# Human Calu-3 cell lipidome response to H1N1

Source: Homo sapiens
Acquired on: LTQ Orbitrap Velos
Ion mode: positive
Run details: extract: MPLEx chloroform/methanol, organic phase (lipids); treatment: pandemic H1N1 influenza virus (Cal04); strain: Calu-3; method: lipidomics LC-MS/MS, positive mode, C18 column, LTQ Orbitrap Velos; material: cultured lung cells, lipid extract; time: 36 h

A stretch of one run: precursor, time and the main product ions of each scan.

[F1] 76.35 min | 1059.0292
576.186,48.8
746.849,48.5
792.800,34.4
805.685,46.4
820.733,45.8
928.618,40.2
988.226,64.3
1009.167,58.6
1010.498,37.0
1017.045,39.0
1024.175,86.9
1026.792,66.6
1040.779,100.0
1046.284,31.9

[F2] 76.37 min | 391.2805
113.050,24.9
148.933,83.2
166.968,18.2
261.038,18.7
279.057,100.0
331.055,2.3
373.298,3.6

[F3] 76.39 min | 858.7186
183.985,100.0
184.996,6.6
186.084,2.6
594.635,3.1
840.624,4.2
841.538,5.6

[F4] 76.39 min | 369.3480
95.084,8.2
109.100,10.3
123.115,7.1
135.115,15.3
147.115,18.0
149.131,8.6
161.131,18.6
175.146,8.9
189.161,6.9
215.177,8.1
243.207,9.1
259.239,8.5
327.074,23.2
369.347,100.0

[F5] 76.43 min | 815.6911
184.029,100.0
533.465,6.5
559.622,10.2
674.010,5.3
756.382,12.6
757.610,11.9
769.561,14.4
783.488,8.9
788.526,5.3
789.470,8.5
790.873,6.0
794.159,5.1
797.727,40.8
798.700,15.1

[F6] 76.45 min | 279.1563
137.130,9.3
148.967,16.7
166.933,32.9
177.091,9.4
195.151,12.3
204.962,100.0
209.028,15.5
219.128,21.9
233.205,24.8
235.153,13.9
238.107,19.6
243.118,15.5
261.220,78.5
262.020,10.5

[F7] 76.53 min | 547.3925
305.090,100.0
323.139,17.8
417.122,8.2
433.425,2.2
435.195,52.3
487.231,7.0
489.237,4.9
503.249,2.3
511.171,2.8
529.453,18.3
530.478,43.2
538.539,3.9

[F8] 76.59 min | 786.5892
184.084,100.0
382.329,3.6
418.462,4.8
419.089,2.9
427.277,3.8
431.219,2.8
601.776,2.7
679.695,2.4
714.199,2.9
726.468,4.7
743.148,2.6
750.548,7.0
768.644,12.1
769.901,5.9

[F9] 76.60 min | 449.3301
141.104,16.6
142.133,14.0
290.018,22.5
291.220,26.3
370.960,13.2
389.208,28.2
390.277,11.2
391.126,12.6
392.345,9.2
405.363,18.2
413.330,12.2
417.112,8.7
431.299,100.0
432.312,12.2

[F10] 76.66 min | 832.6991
184.014,100.0
185.116,22.0
186.126,7.0
281.241,3.6
355.117,9.4
581.651,3.6
647.879,5.8
660.286,4.2
772.699,6.4
773.635,3.5
790.657,3.6
814.698,24.8
815.768,13.6
824.027,4.1

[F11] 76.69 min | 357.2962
95.085,6.8
109.100,5.4
115.038,100.0
121.100,5.6
224.975,7.8
272.910,5.1
285.009,5.2
286.006,5.4
286.889,6.3
287.003,20.4
314.922,9.8
332.933,6.4
339.228,5.6
350.942,4.8

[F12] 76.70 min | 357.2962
115.060,28.9
133.007,15.7
227.155,15.7
241.153,5.7
245.127,100.0
253.245,5.7
259.012,5.7
278.199,6.5
283.318,11.5
297.056,17.3
315.156,17.4
339.258,40.5
340.278,12.1
348.747,15.0

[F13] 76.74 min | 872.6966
183.962,100.0
462.394,6.3
464.401,4.4
573.500,6.6
599.643,14.3
608.569,6.2
731.965,7.5
826.690,9.3
833.307,5.6
837.835,15.8
850.053,4.7
854.206,6.2
854.947,11.9
855.863,51.6

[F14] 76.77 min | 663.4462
439.197,14.4
495.260,100.0
551.321,66.9
607.383,17.7

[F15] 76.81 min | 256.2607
155.160,8.2
174.152,10.5
181.099,13.5
182.155,8.1
195.158,12.8
196.225,64.2
197.250,9.0
198.199,18.9
210.178,9.4
214.113,34.4
220.222,11.4
221.191,21.5
238.222,100.0
239.167,86.1

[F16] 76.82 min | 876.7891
93.069,8.1
95.084,45.4
97.100,17.2
109.100,30.1
111.115,10.9
121.100,20.8
123.115,15.8
135.115,23.5
146.980,17.1
184.071,100.0
247.239,9.5
265.249,17.9
577.511,44.6
603.528,17.5

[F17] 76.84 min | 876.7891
549.634,2.5
575.588,7.8
577.519,100.0
578.560,3.0
579.562,4.9
602.517,2.2
603.566,48.7
605.654,5.2
816.501,2.4
817.705,18.0
818.654,3.6
858.695,5.6
859.859,16.6

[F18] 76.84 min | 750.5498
124.998,2.3
184.071,100.0
185.075,19.5
186.075,6.7
361.270,3.2
387.285,7.8
398.990,5.0
399.991,4.3
400.992,10.1

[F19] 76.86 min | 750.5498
183.988,80.0
185.101,18.2
361.342,17.2
364.324,72.9
387.349,33.1
390.305,100.0
609.722,44.9
690.395,27.0
691.823,39.4
707.580,65.0
731.915,16.8
732.688,61.3
733.599,20.4
741.147,17.5

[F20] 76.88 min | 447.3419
85.073,10.6
99.012,12.3
141.061,54.2
148.994,7.2
289.039,100.0
307.098,25.9
429.452,11.3
430.363,3.4
431.418,2.9

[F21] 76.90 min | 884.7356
184.005,100.0
185.125,6.3
570.605,2.4
599.373,3.7
600.546,2.7
601.574,3.4
743.245,2.3
772.889,3.4
823.978,2.4
824.996,2.0
825.757,2.1
848.915,4.6
866.415,8.3
867.574,12.0

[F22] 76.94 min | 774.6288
184.029,100.0
185.077,2.8
591.911,2.4
714.714,2.9
731.582,10.5
756.680,6.3
757.620,4.8

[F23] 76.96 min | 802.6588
184.039,100.0
546.564,2.5
661.824,2.3
709.993,2.5
759.565,3.2
766.715,2.6
784.488,5.7
785.602,2.8

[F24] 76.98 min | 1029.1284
390.087,20.0
453.021,14.0
478.554,11.0
615.014,12.3
646.539,12.2
701.742,12.9
807.362,13.2
867.673,11.3
969.339,31.2
993.509,24.6
1005.370,10.7
1010.695,14.3
1011.500,38.8
1012.100,100.0

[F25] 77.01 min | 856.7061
184.011,100.0
592.497,2.3
600.612,2.8
838.853,3.3

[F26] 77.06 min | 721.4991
184.040,16.0
309.216,3.1
323.274,2.7
359.397,2.4
491.452,2.3
509.793,2.3
579.551,2.5
617.542,2.4
662.563,4.9
679.611,6.6
687.526,2.4
704.332,13.0
705.486,100.0
706.144,4.2

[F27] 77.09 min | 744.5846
184.016,54.3
504.491,2.2
603.566,100.0
684.553,2.7
685.802,3.7
725.770,3.8
726.547,8.7
727.447,6.7

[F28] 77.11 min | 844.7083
184.057,100.0
465.359,5.0
659.709,9.8
673.714,4.9
698.873,3.8
784.980,9.6
785.744,13.2
791.241,3.5
799.044,7.1
806.735,5.2
811.881,5.1
813.339,4.0
821.107,6.6
826.777,14.0

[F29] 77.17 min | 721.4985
184.017,100.0
185.047,11.3
594.512,4.6
595.532,5.1
661.352,17.9
662.863,3.7
676.005,4.7
678.751,3.2
686.111,9.4
689.298,5.3
702.704,5.9
703.527,17.7
704.527,10.0
711.656,3.9

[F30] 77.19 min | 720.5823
183.991,100.0
184.993,2.4
482.248,2.3
533.517,2.2
579.537,5.9
580.522,2.5
605.577,2.3
660.499,3.3
662.714,3.0
702.018,3.9
702.690,8.6
703.625,4.9

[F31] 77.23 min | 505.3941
429.396,11.7
445.210,31.4
446.160,14.7
447.187,30.3
448.235,8.7
459.362,13.8
462.050,6.0
469.520,7.4
487.375,100.0
488.289,42.9
489.060,8.9
490.081,6.6
496.293,6.3
496.970,32.4

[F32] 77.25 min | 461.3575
140.963,31.7
155.162,49.1
289.127,50.8
303.149,58.2
307.257,15.9
384.192,20.2
390.281,16.0
401.255,44.3
403.246,100.0
405.305,27.5
415.364,14.7
443.286,78.1
444.256,34.2
451.984,36.8

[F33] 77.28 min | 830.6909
184.025,100.0
184.792,2.1

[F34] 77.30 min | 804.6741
184.015,100.0
185.117,8.7
548.715,2.8
566.604,3.1
591.411,4.1
663.656,5.9
744.793,4.0
746.468,2.3
761.509,4.8
768.636,2.3
781.886,2.4
784.944,2.3
786.683,7.5
787.600,6.5

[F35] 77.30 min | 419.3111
95.084,5.2
109.100,7.0
123.115,7.0
127.889,3.9
131.132,3.9
135.079,22.5
135.114,3.8
149.022,100.0
158.000,4.2
275.970,5.1
360.835,9.5
361.169,7.4
401.247,7.2
419.316,21.9

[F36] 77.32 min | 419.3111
127.067,47.5
148.997,15.9
261.205,3.1
275.102,100.0
289.140,4.6
293.226,37.6
342.120,2.3
359.229,9.2
361.158,5.2
378.277,5.0
383.277,3.6
387.326,2.3
401.268,29.5
402.213,7.0

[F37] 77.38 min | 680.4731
372.343,6.7
468.409,8.9
567.332,8.1
568.461,6.1
618.498,9.8
620.425,17.1
622.171,13.4
624.495,48.3
636.448,11.8
645.877,8.3
648.600,8.4
661.907,13.3
662.530,100.0
663.418,85.4

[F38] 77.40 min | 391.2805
71.075,6.7
113.100,25.0
148.989,83.0
166.996,17.3
261.028,23.9
279.093,100.0
373.178,5.0

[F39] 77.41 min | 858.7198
183.998,100.0
185.002,7.9
594.584,2.3
800.888,2.4
840.773,4.2
841.598,3.9

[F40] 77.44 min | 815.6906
184.057,100.0
463.762,5.1
559.549,8.7
587.832,4.9
601.930,6.0
703.663,8.6
756.529,14.0
757.621,6.4
765.782,3.7
771.203,6.2
785.598,4.5
788.302,7.3
797.762,35.5
798.774,10.6

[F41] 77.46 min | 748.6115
183.999,100.0
184.965,4.6
364.305,14.2
385.371,4.1
510.550,2.6
563.700,3.8
607.641,3.6
688.647,2.2
690.306,2.0
704.407,4.7
705.685,3.4
730.448,15.9
731.508,7.4
732.294,3.4

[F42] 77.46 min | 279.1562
95.085,24.7
107.085,19.5
109.100,32.4
121.100,33.5
123.079,23.3
123.116,19.9
135.115,20.0
149.022,100.0
201.044,96.8
205.972,22.2
206.971,19.5
207.971,26.8
219.053,48.4
261.161,16.9

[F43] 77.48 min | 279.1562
149.021,24.9
150.187,11.2
167.043,9.4
185.051,7.5
193.165,10.0
194.146,9.1
195.118,6.9
205.007,99.7
217.149,9.8
219.128,30.9
221.087,10.9
243.172,14.8
261.185,100.0
262.248,22.4

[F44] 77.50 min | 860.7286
183.995,100.0
185.034,42.5
186.062,7.2
504.499,7.7
510.486,7.5
563.597,9.6
604.467,7.3
800.575,9.6
801.771,10.3
828.838,10.4
842.264,10.3
843.233,19.6
843.958,28.2
852.498,8.8

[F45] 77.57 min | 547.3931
305.069,100.0
305.907,2.9
323.171,22.1
379.269,2.6
404.223,2.5
417.277,8.6
435.192,58.8
487.235,7.9
488.314,2.4
489.374,4.4
529.408,24.9
530.420,52.2
531.332,2.5

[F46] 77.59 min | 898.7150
184.025,86.8
492.526,19.2
518.528,9.4
577.429,17.6
599.623,15.6
601.623,31.1
615.577,13.8
838.655,11.6
839.771,23.8
854.756,9.2
864.040,10.1
880.196,9.1
881.644,100.0
882.359,11.4

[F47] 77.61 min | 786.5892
184.033,100.0
561.730,2.6
624.578,3.1
630.520,3.2
696.600,3.2
701.519,3.1
715.590,2.4
724.006,3.0
726.444,7.0
727.504,3.1
743.520,3.1
752.628,2.2
768.688,12.9
769.451,6.3

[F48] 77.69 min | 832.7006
184.010,100.0
185.072,18.5
186.097,5.0
355.167,2.6
503.263,8.1
561.481,3.0
604.431,2.8
745.720,6.0
753.142,3.3
772.497,5.9
773.727,4.9
788.715,4.4
790.781,2.8
814.666,5.4

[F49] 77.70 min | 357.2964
95.085,5.0
115.038,100.0
121.100,5.4
137.104,4.6
224.975,6.0
247.242,4.9
273.973,4.7
286.889,7.5
287.003,23.0
314.923,10.3
315.165,6.3
332.932,8.7
339.210,5.4
339.270,5.9

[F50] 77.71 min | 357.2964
115.022,52.3
133.059,26.2
227.031,16.8
245.134,100.0
265.175,14.3
269.197,6.1
283.188,9.2
294.189,11.8
296.889,39.8
311.155,8.9
315.323,6.1
339.256,58.8
340.119,19.4
348.730,9.5

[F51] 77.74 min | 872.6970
184.084,100.0
464.454,5.7
492.476,14.1
575.638,9.6
590.598,5.1
601.718,11.5
630.341,6.9
727.617,4.9
813.787,16.3
831.104,6.7
854.700,32.1
855.612,47.3
862.599,4.6
863.838,4.4

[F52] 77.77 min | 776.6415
184.057,100.0
185.110,10.4
351.076,5.6
520.211,11.9
591.496,16.8
593.792,11.2
622.148,6.6
653.051,7.9
702.461,6.0
716.347,6.8
719.055,8.9
733.533,16.7
758.686,22.7
759.577,29.1

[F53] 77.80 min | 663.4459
439.197,13.9
495.260,100.0
551.321,68.9
607.383,18.6

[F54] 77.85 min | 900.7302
184.001,59.1
492.417,10.0
601.662,52.9
603.623,26.3
627.559,9.1
788.870,9.3
840.715,12.0
841.718,33.3
866.025,9.5
868.679,9.7
873.168,12.8
882.093,16.3
882.777,23.9
883.805,100.0

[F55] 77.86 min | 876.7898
95.085,17.6
109.100,11.5
111.115,5.8
121.099,8.7
123.115,6.9
146.980,16.5
184.071,79.3
185.075,5.9
239.233,6.6
265.249,17.5
575.494,5.9
577.511,100.0
603.526,47.9
817.599,11.6

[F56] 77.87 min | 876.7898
492.600,3.7
493.516,2.9
575.628,5.9
576.617,3.7
577.533,100.0
578.352,3.6
579.441,4.6
603.618,45.9
605.627,5.8
817.637,45.4
818.702,5.4
833.469,3.7
858.806,4.8
859.946,24.0

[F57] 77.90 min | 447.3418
141.086,59.1
287.006,2.7
289.099,100.0
307.243,24.9
359.226,2.3
361.173,3.2
387.300,4.8
389.127,7.6
403.413,2.7
417.336,2.7
425.673,2.3
429.412,18.8
430.441,6.5
431.247,4.5

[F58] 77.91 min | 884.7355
184.018,100.0
504.387,4.2
600.622,4.5
783.296,3.1
824.822,6.5
825.806,3.8
848.699,2.3
866.854,8.5

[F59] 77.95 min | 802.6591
183.968,100.0
185.089,3.9
546.703,2.7
744.755,2.5
759.655,3.4
784.671,9.9
785.827,2.4

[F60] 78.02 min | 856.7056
184.023,100.0
573.547,3.7
838.806,2.1

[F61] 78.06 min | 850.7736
95.084,8.8
97.100,6.1
109.100,7.8
146.980,30.2
184.071,100.0
398.990,9.9
400.992,43.5
551.496,21.1
577.512,37.3
645.611,8.1
667.593,7.9
674.939,26.1
764.841,6.0
791.580,26.6

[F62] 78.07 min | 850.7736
184.198,5.2
492.593,2.3
549.597,3.5
551.655,31.5
577.623,40.5
579.530,4.3
605.279,5.0
667.770,5.6
748.193,2.8
790.521,2.6
791.663,100.0
792.589,6.5
807.143,3.4
832.868,16.9

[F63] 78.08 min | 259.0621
90.054,3.0
114.912,11.2
116.967,8.0
117.029,1.9
121.027,5.1
156.958,7.4
174.852,1.8
175.109,3.9
199.109,1.8
217.015,13.5
230.245,4.4
240.264,2.7
241.152,2.5
259.062,100.0

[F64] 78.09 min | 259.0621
113.116,8.0
152.085,7.1
175.146,21.2
185.064,26.2
199.047,37.3
203.248,8.6
213.111,15.9
217.050,11.7
221.272,7.6
227.210,9.6
231.124,12.4
240.234,11.6
241.169,100.0
242.162,27.5

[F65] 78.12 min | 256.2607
116.091,5.3
142.131,5.8
158.166,5.0
181.073,6.9
196.212,22.4
198.188,15.1
199.234,5.3
200.212,11.1
213.174,6.2
214.084,15.1
220.243,11.4
221.223,9.1
238.247,100.0
239.151,61.2

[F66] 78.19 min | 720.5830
183.990,100.0
482.474,2.3
561.510,2.4
579.720,4.5
593.513,2.1
657.615,2.3
659.944,2.2
661.979,3.6
676.355,2.2
684.262,3.2
685.392,2.2
701.921,3.5
702.642,8.9
703.395,3.5

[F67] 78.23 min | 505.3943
411.200,7.1
417.274,9.4
420.826,8.3
423.044,8.6
445.200,37.8
446.020,8.2
447.251,44.5
459.029,13.5
463.357,12.2
469.263,7.6
475.394,8.5
487.466,100.0
488.283,52.4
496.967,12.8

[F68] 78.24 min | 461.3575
95.085,8.9
97.100,8.6
123.115,10.6
137.999,22.2
149.021,75.5
151.146,8.3
161.998,9.7
179.024,39.2
222.973,100.0
223.975,43.5
224.975,13.9
403.227,14.9
457.173,8.6
459.182,15.1

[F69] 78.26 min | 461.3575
141.180,14.5
155.158,20.2
289.113,42.8
303.152,35.0
307.260,21.0
321.108,13.0
401.250,43.6
403.159,90.0
405.300,12.4
425.374,11.2
443.236,100.0
444.322,55.7
452.446,20.4
459.202,10.0

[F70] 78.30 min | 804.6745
183.990,100.0
185.047,3.0
186.077,3.0
436.340,2.7
548.600,3.5
621.766,2.8
663.481,2.9
684.195,4.1
745.641,3.4
746.688,3.4
761.925,3.0
776.960,2.8
786.501,10.6
787.565,11.5

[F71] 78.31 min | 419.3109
95.085,4.5
109.100,8.0
123.079,5.0
135.079,18.6
136.983,3.3
149.022,100.0
201.204,3.0
207.963,7.8
275.969,5.6
316.789,3.4
359.042,3.7
360.835,13.6
361.175,6.1
401.208,6.5

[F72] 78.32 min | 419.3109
85.109,11.2
127.066,43.6
148.985,11.9
167.081,3.0
261.214,2.5
275.018,100.0
293.129,41.7
359.081,10.0
361.105,8.0
375.269,2.6
377.176,2.7
378.114,3.5
401.280,24.7
402.346,12.1

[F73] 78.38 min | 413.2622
255.287,4.7
269.193,3.3
301.135,50.5
313.155,6.4
325.037,2.6
353.090,11.0
354.213,3.3
355.174,11.7
371.179,7.5
377.374,2.8
394.361,3.5
395.290,24.1
396.310,6.2
413.266,100.0

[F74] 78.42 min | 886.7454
184.040,100.0
185.210,9.6
478.273,8.7
629.845,12.2
774.873,7.9
801.875,16.6
826.748,24.8
829.149,7.4
829.831,7.0
841.769,9.7
850.315,9.4
868.764,19.3
869.614,36.5
878.926,7.5

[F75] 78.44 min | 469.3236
213.082,8.8
253.094,8.3
329.163,43.3
359.166,8.3
409.156,99.8
410.249,17.2
411.279,14.1
433.453,13.8
439.258,21.8
447.769,8.4
450.296,9.8
451.343,100.0
452.350,47.9
460.651,14.5

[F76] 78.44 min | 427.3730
101.059,54.6
111.043,100.0
123.115,2.9
129.053,63.7
147.063,6.8
185.115,11.5
203.126,5.1
207.962,4.0
234.110,3.8
269.208,6.5
312.920,9.8
324.322,3.2
334.080,3.9
353.189,3.7

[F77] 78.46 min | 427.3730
111.085,4.2
128.971,10.9
141.093,2.5
185.213,4.1
269.197,100.0
287.183,25.2
315.309,6.6
367.146,8.9
369.255,3.6
409.291,15.3
410.354,6.6

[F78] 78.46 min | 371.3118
101.059,29.0
106.085,12.2
111.043,84.3
116.967,14.6
129.053,92.1
133.084,25.9
147.063,19.2
195.034,100.0
268.260,17.6
285.007,23.7
285.903,20.7
310.993,9.7
329.004,7.6
355.065,29.9

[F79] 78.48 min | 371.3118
111.068,3.7
129.034,23.9
147.025,23.9
241.157,29.3
259.168,100.0
268.210,3.8
283.178,3.5
311.017,10.0
313.194,3.1
329.026,3.5
353.251,20.1
354.191,8.2
355.108,39.7
362.254,3.3

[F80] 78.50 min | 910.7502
184.028,83.7
342.724,19.1
628.583,52.3
721.950,21.0
798.976,21.0
825.925,26.9
847.495,19.1
850.831,65.4
851.741,100.0
852.775,85.9
863.787,22.3
892.534,82.5
893.199,74.6
893.818,34.4

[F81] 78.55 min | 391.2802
113.103,27.9
148.983,90.4
166.982,22.5
261.134,21.2
279.158,100.0
373.276,5.2
374.278,2.1

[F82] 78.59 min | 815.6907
184.053,100.0
185.968,6.2
447.661,8.7
488.885,10.2
559.168,11.7
573.412,9.2
625.686,6.4
688.387,7.4
692.521,13.1
756.391,7.1
780.082,8.2
797.646,36.6
798.671,32.8
806.193,7.3

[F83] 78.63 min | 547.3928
305.097,100.0
323.167,25.1
361.263,3.2
417.277,8.3
435.245,55.5
486.703,3.9
487.362,6.6
488.222,3.7
489.283,6.8
511.352,2.3
528.835,3.8
529.555,25.1
530.440,38.9
538.595,2.7

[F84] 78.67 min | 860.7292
183.996,100.0
184.957,27.4
186.031,13.2
187.059,4.0
478.415,4.3
561.721,4.2
575.523,4.7
604.633,5.5
675.955,5.7
788.856,4.3
800.786,4.3
832.786,6.4
842.601,27.5
843.600,22.7

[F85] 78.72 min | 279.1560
95.085,22.7
109.100,25.4
121.100,18.4
123.079,13.5
123.116,19.6
135.115,18.3
149.022,100.0
201.044,27.0
206.971,17.2
207.972,19.0
218.905,16.6
219.038,39.9
222.974,13.2
261.214,18.3

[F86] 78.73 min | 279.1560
123.123,8.4
148.992,30.1
151.167,7.0
167.004,18.6
169.185,12.7
181.175,10.4
205.026,64.3
211.256,9.1
219.079,62.5
221.022,13.2
235.245,19.4
243.225,16.6
261.221,100.0
262.308,16.5

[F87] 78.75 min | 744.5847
184.038,79.4
504.445,3.7
603.619,100.0
659.221,2.4
684.423,8.3
685.641,5.8
686.726,2.2
698.828,2.3
701.469,3.3
725.808,2.6
726.683,11.1
727.564,4.8

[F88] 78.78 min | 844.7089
184.006,100.0
363.211,5.2
462.400,4.7
464.350,8.7
577.537,5.4
659.771,13.6
755.287,4.9
783.717,4.6
784.514,5.3
785.629,23.5
811.050,4.5
815.721,4.6
826.336,9.8
827.038,21.5

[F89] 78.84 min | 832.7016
184.009,100.0
184.973,13.8
186.050,3.1
355.155,3.7
392.429,2.4
482.448,2.6
592.589,2.1
649.909,2.2
691.751,2.7
772.591,4.0
774.442,2.3
814.672,7.5
815.513,4.1

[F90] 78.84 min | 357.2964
115.038,100.0
116.966,8.8
121.100,7.1
207.959,6.1
224.977,11.1
256.948,6.3
273.975,8.3
287.004,22.1
296.916,12.8
314.920,11.3
315.006,7.3
315.169,6.0
332.932,11.3
339.304,6.8

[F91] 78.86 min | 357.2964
115.076,26.0
133.161,10.1
227.169,18.2
245.173,100.0
265.315,9.1
269.149,12.2
297.071,30.4
299.235,21.4
311.243,12.3
313.173,8.6
315.211,10.3
321.243,9.1
339.211,67.9
340.218,25.1
